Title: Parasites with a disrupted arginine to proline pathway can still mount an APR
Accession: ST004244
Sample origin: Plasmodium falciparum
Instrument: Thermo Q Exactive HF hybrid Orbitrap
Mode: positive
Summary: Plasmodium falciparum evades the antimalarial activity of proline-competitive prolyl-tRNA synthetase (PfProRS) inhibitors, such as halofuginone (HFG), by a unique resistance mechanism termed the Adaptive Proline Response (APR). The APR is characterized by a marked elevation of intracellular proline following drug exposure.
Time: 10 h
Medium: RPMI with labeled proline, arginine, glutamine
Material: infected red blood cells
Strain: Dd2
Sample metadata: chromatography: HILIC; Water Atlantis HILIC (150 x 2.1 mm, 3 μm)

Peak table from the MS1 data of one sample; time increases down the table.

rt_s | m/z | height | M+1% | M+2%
398 | 196.169 | 3.3e6 | - | -
398 | 144.982 | 7.8e5 | - | -
399 | 187.225 | 1.3e6 | - | -
399 | 74.096 | 1.3e6 | - | -
399 | 101.071 | 8.0e5 | - | -
399 | 250.216 | 2.1e6 | 17 | -
400 | 102.128 | 2.6e6 | - | -
400 | 308.221 | 1.9e6 | 19 | 2
400 | 766.572 | 1.3e6 | 55 | -
400 | 234.185 | 1.3e6 | - | -
400 | 392.279 | 6.8e5 | 26 | -
400 | 172.133 | 5.6e5 | - | -
400 | 130.159 | 7.2e5 | - | -
401 | 114.066 | 8.8e5 | 6 | -
401 | 794.604 | 6.0e5 | 54 | -
402 | 124.087 | 3.2e6 | - | -
402 | 100.075 | 2.8e6 | - | -
402 | 184.073 | 7.5e5 | - | -
402 | 379.303 | 5.9e5 | - | -
402 | 378.263 | 4.6e5 | - | -
402 | 194.154 | 4.4e5 | - | -
402 | 796.619 | 4.0e5 | 53 | -
402 | 796.583 | 8.7e5 | 48 | -
402 | 340.203 | 4.6e5 | 24 | 36
402 | 794.568 | 5.1e5 | 55 | -
402 | 770.605 | 4.2e5 | 48 | -
402 | 772.620 | 3.8e5 | 52 | -
403 | 87.622 | 5.3e5 | - | -
403 | 220.169 | 8.5e5 | - | -
403 | 86.950 | 7.8e5 | - | -
403 | 758.603 | 3.7e5 | 49 | -
403 | 306.206 | 1.8e6 | - | -
403 | 768.588 | 1.3e6 | 48 | -
403 | 86.951 | 5.4e5 | - | -
403 | 188.070 | 5.3e5 | 14 | -
403 | 743.577 | 4.5e5 | - | -
403 | 798.598 | 3.9e5 | 49 | -
404 | 744.589 | 1.8e6 | 49 | 10
404 | 87.398 | 1.2e6 | - | -
404 | 205.097 | 7.1e5 | 17 | -
404 | 280.190 | 6.0e5 | 23 | -
405 | 428.372 | 2.1e6 | 27 | -
405 | 87.622 | 1.9e6 | - | -
405 | 220.169 | 1.0e6 | 19 | -
405 | 87.398 | 1.6e6 | - | -
405 | 742.573 | 1.0e6 | - | -
405 | 87.623 | 1.0e6 | - | -
405 | 87.399 | 9.7e5 | - | -
405 | 87.734 | 9.0e5 | - | -
405 | 87.510 | 7.3e5 | - | -
405 | 87.174 | 6.8e5 | - | -
405 | 87.735 | 5.8e5 | - | -
405 | 87.511 | 4.7e5 | - | -
405 | 197.151 | 4.7e5 | - | -
405 | 196.648 | 3.8e5 | - | -
405 | 87.175 | 4.3e5 | - | -
406 | 102.128 | 1.1e6 | - | -
406 | 84.508 | 2.2e6 | - | -
406 | 770.566 | 9.1e5 | - | -
406 | 730.573 | 8.1e5 | 49 | -
406 | 86.065 | 3.8e5 | - | -
406 | 196.170 | 2.2e6 | - | -
406 | 764.594 | 3.7e5 | - | -
407 | 190.144 | 1.6e6 | - | -
407 | 84.619 | 2.1e6 | - | -
407 | 158.027 | 1.9e6 | - | -
408 | 84.620 | 2.7e6 | - | -
408 | 190.146 | 1.8e6 | - | -
408 | 84.619 | 3.0e6 | - | -
408 | 84.284 | 1.9e6 | - | -
408 | 84.285 | 1.2e6 | - | -
408 | 84.731 | 9.1e5 | - | -
408 | 84.395 | 9.0e5 | - | -
408 | 190.395 | 8.5e5 | 12 | -
408 | 84.731 | 7.1e5 | - | -
408 | 190.397 | 6.0e5 | 17 | -
408 | 189.640 | 5.0e5 | - | -
408 | 761.618 | 4.8e5 | - | -
408 | 771.570 | 3.8e5 | - | -
408 | 189.643 | 3.7e5 | - | -
409 | 82.950 | 4.3e5 | - | -
410 | 744.552 | 2.7e6 | 51 | -
410 | 100.075 | 2.1e6 | - | -
410 | 81.394 | 8.5e5 | - | -
410 | 81.505 | 3.7e5 | - | -
410 | 81.505 | 5.7e5 | - | -
410 | 184.073 | 3.1e6 | - | -
410 | 81.617 | 2.3e6 | - | -
410 | 742.535 | 4.9e5 | - | -
411 | 81.393 | 1.2e6 | - | -
411 | 81.729 | 1.1e6 | - | -
411 | 380.315 | 9.3e5 | 32 | -
411 | 81.729 | 7.0e5 | - | -
411 | 754.534 | 1.1e6 | 52 | -
411 | 183.640 | 6.3e5 | 13 | -
411 | 183.643 | 5.1e5 | 13 | -
411 | 81.617 | 2.5e6 | - | -
411 | 718.537 | 2.4e6 | 49 | -
411 | 81.618 | 1.5e6 | - | -
411 | 728.520 | 1.5e6 | 43 | -
411 | 286.237 | 4.4e5 | - | -
411 | 236.200 | 1.5e6 | 16 | -
411 | 774.563 | 4.8e5 | 64 | -
411 | 258.169 | 4.7e5 | - | -
412 | 124.087 | 2.8e6 | - | -
412 | 100.075 | 2.7e6 | - | -
413 | 141.000 | 5.6e5 | - | -
413 | 124.087 | 2.9e6 | - | -
413 | 74.096 | 7.2e5 | - | -
413 | 130.159 | 5.3e5 | - | -
414 | 692.521 | 5.9e5 | 41 | -
414 | 196.169 | 2.7e6 | - | -
414 | 128.131 | 1.1e6 | - | -
414 | 195.036 | 3.9e5 | - | -
414 | 100.075 | 2.5e6 | 7 | -
415 | 138.128 | 4.1e5 | - | -
415 | 251.183 | 3.6e6 | 5 | -
415 | 218.175 | 1.2e6 | 13 | -
415 | 678.505 | 1.1e6 | 38 | 10
415 | 776.578 | 5.6e5 | - | -
415 | 778.594 | 3.7e5 | 42 | -
416 | 118.065 | 5.6e5 | - | -
416 | 158.027 | 2.0e6 | - | -
416 | 127.125 | 1.6e6 | - | -
416 | 141.000 | 6.4e5 | 12 | -
416 | 166.086 | 1.1e6 | 10 | -
416 | 120.081 | 3.8e5 | 9 | -
417 | 127.125 | 1.7e6 | 12 | -
417 | 218.100 | 6.2e5 | 11 | -
417 | 172.133 | 3.9e5 | - | -
417 | 100.075 | 2.7e6 | - | -
417 | 187.225 | 9.6e5 | - | -
418 | 196.169 | 2.8e6 | - | -
418 | 118.065 | 6.0e5 | - | -
418 | 187.225 | 1.0e6 | - | -
418 | 138.128 | 6.2e5 | - | -
418 | 294.206 | 1.8e6 | 16 | -
418 | 101.071 | 1.1e6 | 5 | -
419 | 196.169 | 3.1e6 | - | -
420 | 231.170 | 1.3e6 | - | -
420 | 152.107 | 8.3e5 | - | -
420 | 138.128 | 5.5e5 | 13 | -
420 | 144.982 | 3.9e5 | - | -
420 | 130.159 | 6.2e5 | - | -
420 | 326.187 | 5.4e5 | - | -
420 | 127.125 | 3.9e5 | - | -
421 | 196.169 | 3.0e6 | - | -
421 | 175.140 | 5.9e5 | - | -
421 | 163.133 | 3.7e5 | - | -
421 | 158.027 | 1.2e6 | - | -
421 | 187.225 | 1.0e6 | - | -
421 | 118.065 | 5.8e5 | - | -
421 | 288.253 | 6.0e5 | - | -
422 | 91.054 | 1.8e6 | - | -
422 | 158.027 | 1.7e6 | - | -
422 | 216.085 | 9.8e5 | - | -
422 | 146.165 | 6.7e5 | - | -
422 | 100.075 | 2.7e6 | - | -
422 | 182.081 | 8.1e5 | 10 | -
422 | 102.128 | 5.5e5 | - | -
422 | 194.115 | 4.5e5 | 13 | -
422 | 172.133 | 4.0e5 | 12 | -
423 | 352.284 | 6.7e5 | 22 | -
423 | 704.485 | 4.5e5 | 51 | -
423 | 91.054 | 3.1e6 | - | -
423 | 153.110 | 2.9e6 | - | -
423 | 146.165 | 7.4e5 | - | -
423 | 101.071 | 6.4e5 | - | -
423 | 130.159 | 5.5e5 | - | -
423 | 364.247 | 5.4e5 | - | -
423 | 187.225 | 9.9e5 | - | -
423 | 163.133 | 3.9e5 | 13 | -
424 | 124.087 | 2.7e6 | - | -
424 | 74.096 | 1.1e6 | - | -
424 | 158.027 | 1.7e6 | - | -
425 | 100.076 | 2.7e6 | - | -
425 | 124.087 | 2.3e6 | - | -
425 | 644.425 | 5.7e5 | 38 | -
425 | 144.982 | 4.0e5 | - | -
425 | 292.190 | 2.3e6 | - | -
425 | 146.165 | 7.6e5 | - | -
426 | 174.136 | 1.4e6 | - | -
426 | 92.057 | 4.0e5 | - | -
426 | 158.027 | 1.7e6 | 7 | -
426 | 222.185 | 1.3e6 | 16 | -
426 | 216.085 | 8.4e5 | - | -
426 | 184.073 | 4.7e5 | - | -
427 | 196.170 | 3.0e6 | - | -
427 | 150.128 | 6.7e5 | - | -
427 | 292.190 | 2.8e6 | 18 | 2
427 | 158.027 | 1.3e6 | - | -
427 | 90.091 | 4.4e5 | - | -
427 | 146.165 | 6.5e5 | - | -
427 | 266.175 | 1.7e6 | - | -
427 | 187.225 | 8.3e5 | - | -
428 | 184.073 | 9.5e5 | - | -
428 | 130.159 | 4.9e5 | - | -
429 | 678.469 | 2.5e6 | 40 | 9
429 | 192.159 | 3.8e5 | 9 | -
429 | 158.027 | 1.5e6 | - | -
429 | 700.451 | 5.5e5 | 39 | 9
430 | 787.667 | 1.8e6 | 51 | 12
430 | 74.096 | 1.7e6 | - | -
430 | 132.102 | 1.7e6 | - | -
430 | 336.253 | 1.1e6 | - | -
430 | 785.651 | 1.0e6 | 52 | -
430 | 676.453 | 1.3e6 | 41 | -
430 | 101.071 | 6.8e5 | 5 | -
430 | 74.096 | 1.9e6 | - | -
431 | 196.170 | 3.0e6 | - | -
431 | 100.076 | 2.5e6 | - | -
431 | 216.085 | 9.2e5 | - | -
431 | 130.159 | 4.8e5 | - | -
431 | 132.102 | 2.3e6 | 7 | -
431 | 86.096 | 7.8e5 | - | -
431 | 141.000 | 5.7e5 | - | -
432 | 152.107 | 3.6e6 | 11 | -
432 | 196.170 | 3.0e6 | - | -
432 | 187.225 | 8.6e5 | - | -
432 | 144.982 | 3.9e5 | - | -
432 | 74.096 | 3.0e6 | - | -
432 | 118.065 | 5.2e5 | - | -
432 | 130.159 | 4.9e5 | - | -
432 | 759.636 | 3.9e5 | - | -
433 | 74.096 | 3.7e6 | - | -
433 | 196.170 | 3.0e6 | - | -
433 | 100.076 | 2.6e6 | - | -
433 | 664.454 | 6.2e5 | 41 | -
433 | 130.159 | 4.7e5 | - | -
434 | 733.621 | 3.7e5 | - | -
434 | 194.154 | 1.2e6 | - | -
434 | 208.169 | 8.1e5 | - | -
434 | 118.065 | 5.3e5 | - | -
435 | 196.170 | 3.0e6 | 14 | -
435 | 146.165 | 8.9e5 | - | -
435 | 279.093 | 7.4e5 | - | -
436 | 204.159 | 1.9e6 | 11 | -
436 | 194.154 | 1.3e6 | 13 | -
436 | 124.087 | 9.4e5 | - | -
436 | 130.159 | 5.1e5 | - | -
436 | 144.982 | 4.1e5 | - | -
436 | 100.075 | 2.5e6 | - | -
436 | 208.169 | 1.6e6 | 14 | -
436 | 666.433 | 8.9e5 | - | -
436 | 672.420 | 6.1e5 | 34 | 9
436 | 318.167 | 5.6e5 | - | -
437 | 152.107 | 1.7e6 | - | -
437 | 158.027 | 1.6e6 | - | -
437 | 141.000 | 5.6e5 | - | -
437 | 187.225 | 9.3e5 | - | -
437 | 280.190 | 2.9e6 | - | -
437 | 278.174 | 2.9e6 | 17 | 1
437 | 731.605 | 2.2e6 | 45 | 10
437 | 705.589 | 1.2e6 | 46 | -
437 | 146.165 | 9.2e5 | - | -
437 | 102.128 | 5.7e5 | - | -
438 | 187.225 | 8.0e5 | - | -
438 | 118.065 | 5.7e5 | - | -
438 | 216.085 | 8.8e5 | 14 | -
438 | 100.076 | 2.5e6 | - | -
438 | 132.102 | 1.4e6 | 7 | -
438 | 729.589 | 7.6e5 | 43 | -
438 | 281.193 | 4.9e5 | 9 | -
439 | 158.027 | 1.5e6 | - | -
439 | 100.076 | 2.4e6 | - | -
439 | 196.170 | 2.7e6 | - | -
439 | 717.589 | 4.1e5 | 46 | 10
439 | 312.172 | 3.9e5 | 22 | 35
440 | 130.159 | 4.3e5 | - | -
440 | 74.096 | 2.5e6 | - | -
440 | 158.027 | 1.5e6 | - | -
440 | 216.085 | 7.9e5 | - | -
441 | 260.124 | 4.9e5 | - | -
441 | 196.169 | 2.9e6 | - | -
441 | 184.073 | 1.6e6 | 6 | -
441 | 187.225 | 8.7e5 | - | -
441 | 636.422 | 1.7e6 | 32 | 7
441 | 78.173 | 7.2e5 | - | -
441 | 118.065 | 5.2e5 | - | -
441 | 78.174 | 4.4e5 | - | -
441 | 658.404 | 4.2e5 | - | -
442 | 196.169 | 2.9e6 | - | -
442 | 100.075 | 2.5e6 | - | -
442 | 86.096 | 8.3e5 | - | -
442 | 726.057 | 3.9e5 | 15 | -
442 | 701.557 | 1.4e6 | 47 | -
442 | 104.107 | 8.1e5 | 5 | -
442 | 124.087 | 7.3e5 | - | -
443 | 100.075 | 2.5e6 | - | -
443 | 74.096 | 2.2e6 | - | -
443 | 90.976 | 1.7e6 | - | -
443 | 689.557 | 6.1e5 | 46 | 10
443 | 794.546 | 4.9e5 | 19 | -
443 | 163.133 | 3.8e5 | - | -
443 | 322.237 | 1.3e6 | 22 | -
443 | 237.167 | 1.2e6 | - | -
443 | 104.107 | 8.1e5 | 5 | -
444 | 158.027 | 1.5e6 | - | -
444 | 216.085 | 9.6e5 | - | -
444 | 141.000 | 5.5e5 | - | -
444 | 231.116 | 4.5e5 | - | -
444 | 793.542 | 1.1e6 | - | -
444 | 723.539 | 6.0e5 | 47 | -
444 | 194.117 | 1.6e6 | - | -
444 | 711.539 | 5.8e5 | 47 | -
445 | 226.943 | 1.7e6 | - | -
445 | 258.146 | 8.5e5 | - | -
446 | 697.523 | 8.4e5 | 43 | -
446 | 269.125 | 6.1e5 | 17 | -
446 | 226.941 | 5.9e5 | - | -
446 | 252.159 | 5.8e5 | - | -
446 | 765.511 | 3.7e5 | - | -
447 | 226.944 | 2.9e6 | - | -
447 | 568.892 | 1.1e6 | 11 | -
447 | 296.942 | 4.5e5 | - | -
447 | 432.917 | 2.0e6 | - | -
447 | 703.363 | 9.2e5 | - | -
447 | 70.540 | 7.1e5 | - | -
447 | 90.730 | 6.0e5 | - | -
447 | 78.094 | 5.7e5 | - | -
447 | 669.370 | 5.0e5 | - | -
448 | 737.357 | 1.5e6 | - | -
448 | 636.879 | 1.0e6 | - | -
448 | 92.981 | 6.3e5 | - | -
448 | 124.724 | 4.0e5 | - | -
448 | 572.331 | 3.7e5 | 49 | -
448 | 703.865 | 2.4e6 | 40 | -
448 | 107.727 | 6.9e5 | - | -
448 | 132.003 | 6.5e5 | - | -
448 | 737.858 | 6.1e5 | - | -
448 | 237.074 | 3.8e5 | - | -
448 | 185.115 | 7.6e5 | - | -
448 | 107.728 | 5.0e5 | - | -
448 | 90.731 | 4.0e5 | - | -
449 | 668.868 | 2.2e6 | - | -
449 | 771.350 | 1.4e6 | 137 | -
449 | 85.648 | 4.7e5 | - | -
449 | 70.541 | 4.3e5 | - | -
449 | 218.151 | 4.6e5 | - | -
450 | 226.931 | 8.5e5 | - | -
450 | 227.014 | 6.0e5 | - | -
450 | 362.912 | 4.7e5 | - | -
452 | 226.960 | 1.1e6 | - | -
452 | 352.897 | 3.7e5 | - | -
452 | 226.958 | 2.5e6 | - | -
452 | 294.206 | 5.4e5 | 24 | -
452 | 226.964 | 5.1e5 | - | -
452 | 430.930 | 4.2e5 | - | -
452 | 252.159 | 8.3e5 | - | -
453 | 74.096 | 1.0e6 | - | -
453 | 226.962 | 6.0e5 | - | -
453 | 226.932 | 3.8e5 | - | -
454 | 266.175 | 3.7e6 | 16 | -
454 | 228.955 | 2.6e6 | - | -
454 | 190.144 | 9.5e5 | - | -
454 | 158.960 | 3.8e5 | - | -
454 | 198.185 | 2.8e6 | 13 | -
454 | 196.169 | 2.1e6 | - | -
454 | 158.027 | 1.3e6 | - | -
454 | 338.232 | 4.7e5 | 19 | -
455 | 324.216 | 4.8e5 | - | -
455 | 158.961 | 4.5e5 | - | -
456 | 170.100 | 1.0e6 | - | -
456 | 126.136 | 2.0e6 | - | -
456 | 216.922 | 1.1e6 | - | -
456 | 146.165 | 3.9e5 | - | -
457 | 74.096 | 2.0e6 | - | -
457 | 100.075 | 2.3e6 | - | -
457 | 142.948 | 1.2e6 | - | -
457 | 80.131 | 2.2e6 | - | -
457 | 232.917 | 1.6e6 | - | -
457 | 102.128 | 6.1e5 | - | -
457 | 226.946 | 7.7e5 | - | -
457 | 140.104 | 4.4e5 | - | -
457 | 86.096 | 4.0e5 | - | -
458 | 223.152 | 6.2e5 | - | -
458 | 198.185 | 3.3e6 | - | -
458 | 80.131 | 3.0e6 | - | -
458 | 100.076 | 2.2e6 | - | -
458 | 442.049 | 3.8e5 | - | -
458 | 730.810 | 7.2e5 | - | -
458 | 304.894 | 3.8e5 | - | -
458 | 158.027 | 2.0e6 | - | -
458 | 662.823 | 8.0e5 | - | -
458 | 141.000 | 6.1e5 | 9 | -
459 | 124.938 | 1.3e6 | - | -
459 | 186.912 | 2.3e6 | - | -
459 | 526.849 | 1.6e6 | 6 | -
459 | 458.861 | 1.6e6 | 6 | 3
459 | 390.873 | 2.6e6 | - | -
459 | 306.074 | 2.5e6 | 10 | -
459 | 176.128 | 1.9e6 | 9 | -
459 | 504.866 | 1.7e6 | 7 | -
459 | 594.836 | 1.2e6 | 10 | -
459 | 238.087 | 5.1e5 | - | -
459 | 572.854 | 4.9e5 | - | -
460 | 436.879 | 3.0e6 | 5 | 3
460 | 368.891 | 2.4e6 | - | -
460 | 578.819 | 1.2e6 | - | -
460 | 714.794 | 3.8e5 | - | -
